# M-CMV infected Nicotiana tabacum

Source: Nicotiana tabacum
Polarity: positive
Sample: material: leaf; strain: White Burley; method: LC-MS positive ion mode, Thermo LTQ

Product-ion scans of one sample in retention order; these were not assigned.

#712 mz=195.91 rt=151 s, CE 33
#m/e Relative
163.77 100
181.66 5

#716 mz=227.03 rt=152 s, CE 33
#m/e Relative
113.94 100

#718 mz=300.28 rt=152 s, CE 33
#m/e Relative
283.07 100

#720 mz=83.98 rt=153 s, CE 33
#m/e Relative
83.90 100

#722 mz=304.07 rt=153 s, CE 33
#m/e Relative
106.93 5
199.19 21
268.86 6
286.29 31
286.95 100

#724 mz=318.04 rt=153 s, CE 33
#m/e Relative
138.87 100
179.95 5
300.15 8
300.82 41

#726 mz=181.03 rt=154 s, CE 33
#m/e Relative
122.02 7
132.20 6
132.94 62
133.94 100
135.02 21
135.93 9
148.95 16
162.14 10
163.13 45
164.06 17

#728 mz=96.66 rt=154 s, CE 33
#m/e Relative
55.02 1
68.90 1
85.97 1
96.84 100

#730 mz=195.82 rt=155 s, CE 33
#m/e Relative
163.83 100

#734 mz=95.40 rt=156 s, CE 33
#m/e Relative
93.88 100

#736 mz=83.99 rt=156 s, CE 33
#m/e Relative
83.90 100

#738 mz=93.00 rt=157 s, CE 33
#m/e Relative
60.97 1
73.84 3
74.89 2
90.79 1
92.86 100

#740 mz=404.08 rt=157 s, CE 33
#m/e Relative
180.02 4
207.07 24
225.09 100

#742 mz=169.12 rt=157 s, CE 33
#m/e Relative
150.97 100

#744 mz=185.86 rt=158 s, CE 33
#m/e Relative
109.81 81
110.93 7
138.98 9
153.93 5
156.97 17
158.08 5
167.08 66
168.27 24
169.12 100

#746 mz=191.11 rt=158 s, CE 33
#m/e Relative
116.97 6
118.96 7
145.18 7
158.88 6
160.08 9
161.06 37
172.34 17
173.05 100
174.03 8

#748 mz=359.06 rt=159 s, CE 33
#m/e Relative
190.27 18
191.15 100

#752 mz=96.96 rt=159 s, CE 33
#m/e Relative
67.91 1
69.01 1
79.03 1
96.81 100

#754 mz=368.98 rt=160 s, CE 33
#m/e Relative
109.92 5
184.95 100

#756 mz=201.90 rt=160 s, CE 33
#m/e Relative
84.04 5
98.14 6
102.05 6
112.09 5
128.38 5
140.95 5
145.08 27
145.92 7
147.07 4
156.08 15
159.21 12
166.97 7
169.10 8
172.00 9
173.14 20
173.91 23
183.09 50
184.02 54
185.13 100

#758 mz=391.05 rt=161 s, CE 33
#m/e Relative
205.97 12
206.99 100

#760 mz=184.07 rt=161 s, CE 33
#m/e Relative
108.91 33
109.92 100
165.98 13
166.94 38

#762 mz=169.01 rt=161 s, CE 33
#m/e Relative
150.05 25
151.04 100

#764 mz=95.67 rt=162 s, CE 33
#m/e Relative
94.89 95
95.93 100

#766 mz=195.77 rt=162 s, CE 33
#m/e Relative
163.22 21
164.03 100
177.01 5
177.94 4
181.55 7

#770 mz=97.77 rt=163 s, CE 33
#m/e Relative
54.92 1
68.86 2
69.98 1
94.92 1
97.91 100

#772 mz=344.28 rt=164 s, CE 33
#m/e Relative
327.36 100

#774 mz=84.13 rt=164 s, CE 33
#m/e Relative
83.82 100

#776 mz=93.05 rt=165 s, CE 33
#m/e Relative
56.96 1
60.01 1
60.87 1
65.08 1
74.95 1
92.83 100

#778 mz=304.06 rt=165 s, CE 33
#m/e Relative
125.10 5
199.06 20
269.16 12
285.13 4
285.96 7
286.82 100

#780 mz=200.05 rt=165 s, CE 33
#m/e Relative
153.97 100
182.85 10

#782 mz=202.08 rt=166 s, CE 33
#m/e Relative
154.05 5
154.98 29
155.97 100
185.07 11

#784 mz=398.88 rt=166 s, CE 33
#m/e Relative
153.99 13
200.09 100

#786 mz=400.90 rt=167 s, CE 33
#m/e Relative
153.93 10
155.03 6
199.94 100
201.05 76
201.98 21

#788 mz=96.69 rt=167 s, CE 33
#m/e Relative
95.93 56
96.90 100

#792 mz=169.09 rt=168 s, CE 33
#m/e Relative
140.98 11
149.99 36
150.96 100
152.00 30

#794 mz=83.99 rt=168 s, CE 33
#m/e Relative
83.06 3
84.00 100

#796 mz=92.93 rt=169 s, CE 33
#m/e Relative
60.92 1
73.90 2
75.05 1
92.88 100

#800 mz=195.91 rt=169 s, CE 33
#m/e Relative
162.86 8
163.78 100
177.08 5
178.03 4
181.86 5

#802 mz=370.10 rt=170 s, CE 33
#m/e Relative
335.15 100
353.02 9

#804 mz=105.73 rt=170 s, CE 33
#m/e Relative
59.90 1
72.91 2
87.06 2
87.96 4
89.02 3
105.80 100

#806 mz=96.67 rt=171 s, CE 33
#m/e Relative
55.04 1
96.92 100

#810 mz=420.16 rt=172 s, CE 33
#m/e Relative
132.90 6
144.92 10
162.87 8
187.07 5
205.04 11
217.08 14
223.02 5
235.16 5
241.03 10
252.29 5
253.04 13
258.95 40
270.78 20
276.98 19
288.09 6
294.88 100
402.79 5

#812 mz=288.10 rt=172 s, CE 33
#m/e Relative
160.88 8
180.01 7
217.00 11
234.97 15
252.22 13
253.00 82
270.04 10
270.93 100

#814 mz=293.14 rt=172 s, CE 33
#m/e Relative
144.09 56
171.17 22
184.96 27
208.98 33
223.01 16
230.99 22
232.30 23
235.64 15
238.90 50
246.81 18
248.22 28
249.06 68
250.53 23
257.19 30
260.05 46
261.17 62
262.14 27
264.58 28
265.48 24
274.41 91
275.24 100
276.20 49

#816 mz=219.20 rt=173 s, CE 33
#m/e Relative
202.13 100
203.11 7

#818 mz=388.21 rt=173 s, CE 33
#m/e Relative
371.37 100

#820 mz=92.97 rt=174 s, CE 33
#m/e Relative
74.85 2
93.08 100

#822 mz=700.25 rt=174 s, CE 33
#m/e Relative
205.02 8
235.00 100
271.18 5
291.23 9
323.24 17
341.25 82
358.75 13
519.98 13

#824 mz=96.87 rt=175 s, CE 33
#m/e Relative
54.94 1
96.84 100

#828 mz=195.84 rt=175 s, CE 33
#m/e Relative
162.92 12
163.89 100
177.11 6
178.01 5
181.57 6

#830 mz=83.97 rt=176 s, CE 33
#m/e Relative
83.88 100

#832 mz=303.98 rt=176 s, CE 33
#m/e Relative
199.08 26
285.49 6
286.33 34
286.98 100

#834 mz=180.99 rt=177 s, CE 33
#m/e Relative
132.10 4
133.02 63
134.04 100
135.15 20
148.95 17
161.92 7
163.02 63
164.10 5

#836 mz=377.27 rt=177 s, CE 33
#m/e Relative
243.09 100
244.07 13
359.32 16

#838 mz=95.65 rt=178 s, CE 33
#m/e Relative
63.01 1
67.04 1
77.01 1
93.07 1
95.83 100

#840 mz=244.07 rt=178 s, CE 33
#m/e Relative
198.04 100
226.93 9

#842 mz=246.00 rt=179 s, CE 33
#m/e Relative
199.19 11
200.07 100
201.01 4
228.99 10

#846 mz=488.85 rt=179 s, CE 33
#m/e Relative
198.04 19
200.03 15
244.02 100
245.00 18
245.99 78

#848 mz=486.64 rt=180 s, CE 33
#m/e Relative
198.08 21
243.92 100
311.33 5
